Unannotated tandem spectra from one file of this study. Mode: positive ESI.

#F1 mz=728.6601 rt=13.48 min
63.006 (67), 73.012 (58), 105.954 (71), 360.852 (100), 474.454 (79), 643.201 (68)

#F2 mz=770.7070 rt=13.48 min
88.112 (100)

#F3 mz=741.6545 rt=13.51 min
51.947 (3), 59.061 (100), 68.998 (3), 197.921 (4), 202.797 (4), 203.146 (4), 334.102 (4), 346.892 (4), 361.807 (5), 625.056 (5), 643.237 (4)

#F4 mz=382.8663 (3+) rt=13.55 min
142.948 (8), 164.930 (64), 244.897 (6), 262.907 (18), 266.878 (43), 284.889 (100), 346.845 (4), 364.855 (5), 382.866 (3)

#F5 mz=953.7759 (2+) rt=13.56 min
223.063 (8), 225.043 (9), 281.052 (8), 285.010 (29), 299.062 (40), 300.064 (9), 355.071 (100), 356.070 (37), 357.069 (19), 359.028 (46), 360.033 (16), 371.103 (10), 429.092 (26), 430.090 (6)

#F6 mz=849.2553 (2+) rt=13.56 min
223.064 (13), 225.043 (10), 237.079 (93), 285.010 (14), 299.063 (78), 355.071 (100), 356.071 (38), 357.071 (9), 359.029 (51), 371.104 (18), 374.099 (8), 429.089 (16), 430.089 (11), 1064.219 (10)

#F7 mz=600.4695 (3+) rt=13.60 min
133.086 (22), 177.112 (12), 221.139 (3), 284.889 (5), 386.838 (32), 404.848 (100), 415.255 (33), 600.470 (10), 1389.387 (3), 1755.470 (3)

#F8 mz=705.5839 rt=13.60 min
59.049 (3), 139.950 (3), 151.863 (3), 396.784 (3), 705.585 (100)

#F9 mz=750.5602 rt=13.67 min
88.112 (100)

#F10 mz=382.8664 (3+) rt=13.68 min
142.948 (10), 164.930 (67), 244.897 (5), 262.907 (18), 266.878 (44), 284.889 (100), 346.844 (4), 364.854 (5)

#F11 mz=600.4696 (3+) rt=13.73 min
133.086 (16), 177.112 (11), 284.890 (5), 386.837 (36), 404.848 (100), 415.254 (36), 600.474 (10)

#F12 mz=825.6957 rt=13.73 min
61.001 (12), 69.020 (8), 130.125 (10), 478.871 (11), 546.567 (11), 742.953 (11), 825.701 (100)

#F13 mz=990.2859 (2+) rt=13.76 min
223.063 (11), 225.043 (7), 239.095 (5), 285.010 (33), 299.062 (38), 300.064 (6), 355.070 (100), 356.073 (25), 357.070 (11), 359.029 (42), 360.030 (16), 371.101 (22), 429.089 (21), 430.091 (6)

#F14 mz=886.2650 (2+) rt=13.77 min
223.064 (18), 225.044 (9), 237.079 (98), 281.053 (9), 285.010 (21), 299.062 (43), 300.063 (9), 355.070 (100), 356.071 (29), 359.029 (38), 371.103 (29), 372.103 (8), 429.091 (27), 672.686 (20)

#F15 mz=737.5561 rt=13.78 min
65.065 (3), 74.097 (5), 80.030 (3), 115.040 (4), 542.344 (4), 737.558 (100)

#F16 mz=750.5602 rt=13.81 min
88.112 (100)

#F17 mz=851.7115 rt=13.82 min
73.029 (8), 120.944 (8), 142.947 (9), 194.005 (11), 268.974 (9), 348.956 (10), 490.429 (11), 831.818 (13), 851.717 (100)

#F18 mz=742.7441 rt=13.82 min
59.049 (7), 87.962 (7), 91.124 (6), 142.948 (7), 408.820 (7), 426.829 (9), 510.765 (54), 528.779 (100), 546.789 (75), 551.388 (7)

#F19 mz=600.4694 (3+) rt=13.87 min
133.086 (21), 177.112 (12), 221.138 (3), 284.889 (12), 386.838 (36), 404.848 (100), 415.255 (37), 600.472 (14), 1142.308 (3), 1180.788 (3)

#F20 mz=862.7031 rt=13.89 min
60.081 (60), 92.022 (39), 134.990 (45), 153.821 (41), 325.341 (53), 357.259 (45), 568.771 (100)

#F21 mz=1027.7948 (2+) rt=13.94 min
223.064 (13), 225.043 (8), 285.010 (33), 299.062 (40), 300.062 (15), 355.070 (100), 356.072 (36), 357.070 (18), 359.029 (51), 360.030 (21), 371.103 (27), 372.102 (7), 429.087 (29), 430.089 (8)

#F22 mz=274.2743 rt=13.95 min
256.264 (1), 274.274 (100)

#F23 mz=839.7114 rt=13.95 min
59.890 (6), 60.009 (6), 74.991 (6), 164.797 (6), 267.782 (7), 285.307 (8), 369.662 (8), 449.850 (8), 695.683 (9), 839.712 (100)

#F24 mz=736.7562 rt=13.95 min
60.045 (6), 61.080 (5), 214.851 (6), 269.704 (7), 340.356 (7), 350.375 (8), 362.787 (7), 368.389 (9), 504.154 (7), 575.961 (9), 718.743 (100)

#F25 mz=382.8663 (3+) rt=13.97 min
142.948 (8), 164.930 (68), 244.896 (7), 262.907 (19), 266.878 (43), 284.889 (100), 346.845 (5), 364.856 (6)

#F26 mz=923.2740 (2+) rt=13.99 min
223.064 (14), 225.043 (6), 237.079 (69), 238.081 (17), 281.053 (7), 285.011 (21), 299.063 (35), 355.070 (100), 356.071 (23), 359.028 (33), 360.029 (14), 371.103 (7), 429.088 (28), 430.094 (8)

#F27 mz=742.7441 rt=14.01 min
59.050 (6), 68.074 (6), 135.907 (7), 158.857 (6), 213.814 (6), 404.850 (8), 426.831 (11), 476.081 (8), 497.808 (8), 508.793 (7), 510.768 (50), 512.557 (7), 528.778 (100), 546.791 (62)

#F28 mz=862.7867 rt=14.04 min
113.896 (59), 151.179 (55), 187.965 (47), 350.269 (53), 550.761 (61), 568.769 (100), 630.726 (70), 661.293 (60)

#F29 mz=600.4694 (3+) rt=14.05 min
133.086 (14), 177.112 (10), 284.889 (10), 371.230 (3), 386.838 (32), 404.848 (100), 415.253 (29), 600.471 (12)

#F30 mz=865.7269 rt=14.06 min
74.930 (9), 121.843 (9), 527.178 (10), 536.260 (10), 570.199 (9), 865.733 (100)

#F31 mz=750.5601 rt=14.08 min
88.112 (100)

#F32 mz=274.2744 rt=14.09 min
74.684 (1), 84.087 (1), 95.417 (1), 153.043 (1), 274.274 (100)

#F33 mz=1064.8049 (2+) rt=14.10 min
225.042 (6), 281.051 (8), 285.009 (30), 299.062 (43), 341.018 (8), 355.070 (100), 355.111 (6), 356.070 (29), 357.070 (16), 359.029 (42), 360.030 (15), 371.103 (24), 429.089 (22), 430.089 (7)

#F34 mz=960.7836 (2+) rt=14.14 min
223.064 (21), 225.043 (15), 237.080 (82), 238.081 (17), 285.010 (29), 299.061 (51), 355.070 (100), 356.071 (31), 357.068 (25), 359.029 (47), 360.030 (17), 371.101 (19), 429.092 (19), 666.745 (25)

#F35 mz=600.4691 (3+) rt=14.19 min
133.086 (16), 177.112 (11), 284.890 (9), 382.868 (3), 386.838 (36), 404.848 (100), 415.253 (30), 600.466 (3)

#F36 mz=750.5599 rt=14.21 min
88.112 (100)

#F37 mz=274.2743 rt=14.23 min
142.587 (1), 274.274 (100)

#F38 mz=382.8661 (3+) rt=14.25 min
142.948 (8), 164.930 (65), 244.896 (5), 262.907 (21), 266.878 (44), 284.889 (100), 346.844 (4), 364.855 (6)

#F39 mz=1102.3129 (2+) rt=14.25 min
225.043 (10), 285.010 (37), 299.062 (39), 300.063 (12), 341.020 (9), 355.070 (100), 356.071 (41), 357.069 (28), 359.029 (49), 360.029 (21), 361.027 (10), 371.102 (15), 429.090 (21), 430.090 (14)

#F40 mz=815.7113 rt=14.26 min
72.400 (8), 82.617 (7), 85.795 (7), 97.819 (9), 101.803 (9), 121.892 (8), 178.752 (8), 257.045 (9), 257.346 (8), 815.712 (100)

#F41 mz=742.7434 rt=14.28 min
51.915 (4), 117.090 (6), 142.949 (6), 225.832 (6), 324.325 (6), 426.831 (8), 510.769 (46), 528.777 (100), 546.790 (57)

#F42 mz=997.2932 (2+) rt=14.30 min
223.064 (15), 225.043 (15), 237.080 (69), 238.080 (17), 281.052 (6), 285.010 (31), 299.062 (53), 300.063 (12), 355.070 (100), 356.071 (28), 359.029 (57), 360.030 (6), 371.102 (18), 429.088 (26)

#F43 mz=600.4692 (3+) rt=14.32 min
133.086 (17), 177.112 (9), 266.877 (4), 284.888 (3), 386.838 (34), 404.848 (100), 415.254 (43), 600.468 (9), 1282.580 (3), 1660.897 (4)

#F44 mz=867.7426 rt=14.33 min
66.061 (9), 77.888 (9), 89.893 (10), 100.992 (11), 146.052 (10), 169.117 (11), 213.915 (11), 393.884 (10), 413.883 (11), 464.863 (12), 867.742 (100)

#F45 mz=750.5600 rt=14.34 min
88.112 (100)

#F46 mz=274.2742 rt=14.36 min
69.947 (1), 178.022 (1), 256.261 (1), 274.274 (100)

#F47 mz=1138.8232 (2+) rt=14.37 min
223.065 (7), 281.051 (5), 285.010 (36), 299.061 (38), 300.063 (7), 341.018 (16), 355.070 (100), 356.071 (32), 357.069 (20), 359.029 (47), 360.029 (19), 371.102 (6), 429.091 (23), 430.091 (12)

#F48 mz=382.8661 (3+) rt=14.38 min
142.948 (9), 164.930 (68), 244.896 (6), 262.907 (19), 266.879 (48), 284.889 (100), 346.846 (3), 364.856 (6)

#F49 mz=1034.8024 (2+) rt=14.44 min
223.064 (10), 225.043 (10), 237.079 (83), 238.080 (14), 285.010 (37), 299.062 (42), 300.063 (16), 355.070 (100), 356.071 (37), 357.067 (19), 359.029 (49), 360.030 (21), 371.102 (15), 429.089 (25)

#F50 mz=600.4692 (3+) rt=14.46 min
133.086 (19), 177.112 (10), 284.890 (4), 382.867 (4), 386.837 (30), 404.848 (100), 415.254 (37), 600.471 (10)

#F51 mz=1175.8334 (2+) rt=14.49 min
223.064 (8), 225.043 (11), 281.050 (7), 285.010 (30), 299.062 (34), 300.064 (5), 355.070 (100), 356.070 (27), 357.069 (16), 359.029 (49), 360.031 (14), 371.101 (22), 429.090 (22), 430.094 (8)

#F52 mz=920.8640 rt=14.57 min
88.112 (100), 265.268 (7), 558.728 (7), 660.039 (9)

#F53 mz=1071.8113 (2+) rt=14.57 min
223.064 (11), 237.080 (83), 238.080 (18), 285.009 (31), 299.062 (41), 300.063 (14), 341.019 (12), 355.070 (100), 356.071 (28), 357.069 (16), 359.028 (45), 360.029 (17), 371.101 (14), 429.089 (26)

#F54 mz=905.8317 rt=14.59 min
63.964 (15), 71.966 (15), 106.875 (21), 601.799 (19), 604.541 (35), 605.540 (75), 606.543 (100)

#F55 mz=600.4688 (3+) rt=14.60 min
133.086 (19), 177.112 (14), 221.138 (3), 284.891 (9), 327.203 (3), 386.836 (28), 404.848 (100), 415.254 (37), 600.471 (10), 1534.686 (3), 1540.389 (3)

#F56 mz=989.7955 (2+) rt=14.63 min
285.010 (22), 299.063 (36), 300.062 (13), 355.071 (100), 356.072 (31), 357.070 (7), 359.027 (40), 360.029 (9), 371.105 (7), 429.091 (22), 430.096 (9), 1160.338 (8), 1229.325 (8), 1337.837 (8)

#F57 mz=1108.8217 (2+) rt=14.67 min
225.043 (9), 237.080 (81), 285.010 (43), 299.062 (42), 300.063 (17), 341.017 (7), 355.070 (100), 356.072 (26), 357.069 (8), 359.028 (49), 360.030 (16), 371.102 (21), 415.037 (7), 429.091 (27)

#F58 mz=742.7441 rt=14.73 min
58.995 (4), 59.050 (4), 62.924 (4), 108.933 (4), 113.046 (4), 345.757 (5), 426.830 (18), 510.765 (32), 528.779 (100), 540.791 (6), 546.789 (50), 635.885 (6)

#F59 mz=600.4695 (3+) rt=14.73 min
133.086 (18), 177.112 (12), 284.890 (12), 382.866 (3), 386.838 (37), 404.848 (100), 415.254 (35), 600.471 (10)

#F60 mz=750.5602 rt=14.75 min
88.112 (100)

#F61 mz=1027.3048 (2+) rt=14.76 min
149.044 (8), 285.010 (33), 286.010 (8), 299.062 (59), 341.018 (10), 355.070 (100), 356.072 (36), 357.068 (32), 359.029 (42), 360.031 (9), 371.102 (14), 372.101 (9), 429.089 (22), 794.841 (9)

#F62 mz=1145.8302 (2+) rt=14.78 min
223.063 (8), 237.080 (70), 238.080 (15), 281.053 (7), 285.010 (31), 299.062 (39), 355.070 (100), 356.071 (37), 357.069 (16), 359.028 (45), 360.030 (18), 371.102 (17), 429.089 (27), 430.091 (13)

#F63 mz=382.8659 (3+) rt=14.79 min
142.948 (9), 164.930 (68), 244.896 (6), 262.907 (18), 266.878 (43), 284.889 (100), 346.844 (4), 364.855 (5)

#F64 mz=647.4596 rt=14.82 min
67.072 (4), 201.970 (3), 231.843 (3), 334.178 (3), 359.726 (3), 374.196 (3), 441.294 (5), 507.021 (4), 544.952 (4), 598.423 (3), 647.459 (100)

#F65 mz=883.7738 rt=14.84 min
62.061 (5), 209.971 (6), 410.199 (7), 574.748 (7), 883.774 (100)

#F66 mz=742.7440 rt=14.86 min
59.049 (13), 229.041 (8), 233.850 (8), 241.882 (8), 426.831 (15), 510.766 (56), 528.780 (100), 546.790 (76), 551.059 (8), 641.610 (9)

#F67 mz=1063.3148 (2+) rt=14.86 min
223.064 (8), 225.042 (10), 281.052 (7), 285.010 (24), 299.062 (48), 355.070 (100), 356.072 (29), 357.067 (6), 359.030 (47), 360.027 (6), 371.103 (11), 422.750 (6), 429.084 (36), 1676.405 (6)

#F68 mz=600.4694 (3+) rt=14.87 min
133.086 (22), 177.112 (10), 221.139 (3), 284.890 (11), 382.867 (3), 386.837 (33), 404.848 (100), 415.254 (40), 502.828 (4), 600.473 (4), 921.197 (3), 1071.253 (3), 1225.872 (3)

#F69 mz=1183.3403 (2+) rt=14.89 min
223.064 (12), 225.043 (20), 237.079 (82), 238.080 (12), 285.009 (27), 299.062 (46), 355.070 (100), 356.070 (42), 357.068 (18), 359.029 (51), 360.029 (24), 361.027 (14), 371.103 (21), 429.089 (31)

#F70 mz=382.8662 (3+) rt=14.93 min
142.948 (10), 164.930 (68), 244.897 (8), 262.907 (21), 266.878 (44), 284.889 (100), 346.845 (5), 364.856 (5)

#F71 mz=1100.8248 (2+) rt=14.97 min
223.064 (8), 225.043 (12), 285.010 (32), 286.009 (8), 299.063 (36), 341.016 (9), 355.070 (100), 356.072 (37), 359.028 (45), 360.028 (9), 371.102 (11), 429.086 (19), 431.087 (9), 1743.744 (8)

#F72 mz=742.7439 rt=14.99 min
70.078 (4), 112.089 (6), 142.949 (5), 400.245 (6), 426.828 (9), 435.874 (6), 448.811 (10), 465.262 (6), 510.767 (63), 512.030 (5), 528.780 (100), 546.788 (66), 644.875 (7)

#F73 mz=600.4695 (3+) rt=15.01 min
133.086 (19), 177.112 (12), 284.890 (9), 382.865 (3), 386.838 (29), 404.848 (100), 415.254 (45), 600.471 (10)

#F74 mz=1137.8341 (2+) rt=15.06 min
225.044 (7), 239.095 (7), 281.053 (9), 285.009 (37), 299.062 (38), 355.070 (100), 356.071 (37), 357.070 (12), 359.028 (45), 360.030 (8), 361.026 (7), 371.103 (8), 429.090 (23), 2264.762 (9)

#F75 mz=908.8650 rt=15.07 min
81.726 (91), 148.447 (100), 165.638 (78)

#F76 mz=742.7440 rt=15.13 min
59.049 (6), 367.945 (6), 408.819 (7), 426.829 (26), 448.810 (7), 484.507 (8), 492.761 (9), 499.962 (7), 510.769 (56), 528.779 (100), 546.790 (74), 666.619 (7)

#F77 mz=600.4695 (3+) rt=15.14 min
133.086 (17), 177.112 (9), 221.139 (4), 266.879 (3), 284.890 (7), 386.837 (26), 404.848 (100), 415.254 (35), 502.827 (3), 600.471 (10), 1388.198 (3)

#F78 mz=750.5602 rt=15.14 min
88.112 (100)

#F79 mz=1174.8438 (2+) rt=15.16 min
223.065 (6), 225.043 (9), 285.011 (33), 299.062 (45), 341.022 (8), 355.070 (100), 356.070 (39), 357.069 (10), 359.030 (41), 360.031 (8), 371.101 (10), 429.087 (17), 430.092 (11), 1269.704 (6)

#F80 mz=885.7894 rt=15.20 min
76.888 (10), 117.091 (9), 338.755 (9), 852.300 (13), 872.035 (11), 885.791 (100)

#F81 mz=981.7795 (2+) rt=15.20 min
221.084 (13), 223.063 (13), 225.043 (35), 239.095 (53), 285.009 (12), 299.062 (92), 300.063 (17), 355.070 (100), 356.072 (30), 357.070 (31), 359.028 (43), 429.091 (32), 430.090 (14), 670.725 (11)

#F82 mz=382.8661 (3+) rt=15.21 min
142.948 (9), 164.930 (68), 244.896 (6), 262.907 (18), 266.878 (46), 284.889 (100), 346.846 (3), 364.855 (6)

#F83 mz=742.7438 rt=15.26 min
52.980 (4), 59.049 (5), 96.068 (4), 113.854 (5), 162.155 (5), 312.076 (5), 426.826 (7), 427.767 (5), 499.652 (5), 508.314 (5), 510.769 (45), 528.779 (100), 546.791 (56), 608.741 (7)

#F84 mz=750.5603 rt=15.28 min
59.049 (3), 88.112 (100), 514.270 (3)

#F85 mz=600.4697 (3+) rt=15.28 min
133.086 (22), 177.112 (12), 284.889 (13), 386.837 (30), 404.848 (100), 415.253 (38), 600.471 (14)

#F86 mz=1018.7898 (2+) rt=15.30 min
221.084 (25), 223.063 (19), 225.043 (38), 239.096 (45), 285.010 (12), 299.062 (70), 300.064 (26), 355.070 (100), 356.071 (27), 357.070 (11), 359.029 (34), 360.030 (10), 429.090 (37), 430.089 (19)

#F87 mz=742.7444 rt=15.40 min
53.965 (5), 56.918 (5), 57.953 (4), 59.887 (5), 251.997 (6), 408.818 (8), 426.830 (20), 510.764 (45), 528.778 (100), 546.788 (70), 562.319 (7), 690.613 (6)

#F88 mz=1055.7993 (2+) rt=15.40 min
149.045 (18), 221.085 (23), 223.064 (12), 225.043 (24), 239.095 (40), 281.051 (16), 285.009 (20), 299.062 (48), 300.062 (20), 355.070 (100), 356.071 (29), 357.070 (14), 359.029 (31), 429.089 (31)

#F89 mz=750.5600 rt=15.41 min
88.112 (100)

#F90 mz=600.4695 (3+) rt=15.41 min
133.086 (20), 177.112 (13), 284.890 (11), 386.838 (28), 404.848 (100), 415.254 (43), 600.473 (13), 1299.888 (3)

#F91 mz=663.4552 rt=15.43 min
59.049 (4), 62.931 (4), 96.087 (4), 380.456 (4), 391.353 (4), 439.203 (16), 463.012 (4), 495.267 (100), 496.899 (5), 551.254 (5), 551.330 (85), 554.893 (4), 570.377 (4), 607.388 (46)

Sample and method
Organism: Homo sapiens
Acquired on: Thermo Q Exactive Orbitrap
Sample: extract: butanol-methanol (1:1); material: LNCaP AI cells; method: positive polarity, reversed-phase C18; chromatography: Reversed phase; Acquity CSH C18 (100 x 2.1mm, 1.7um)
Study: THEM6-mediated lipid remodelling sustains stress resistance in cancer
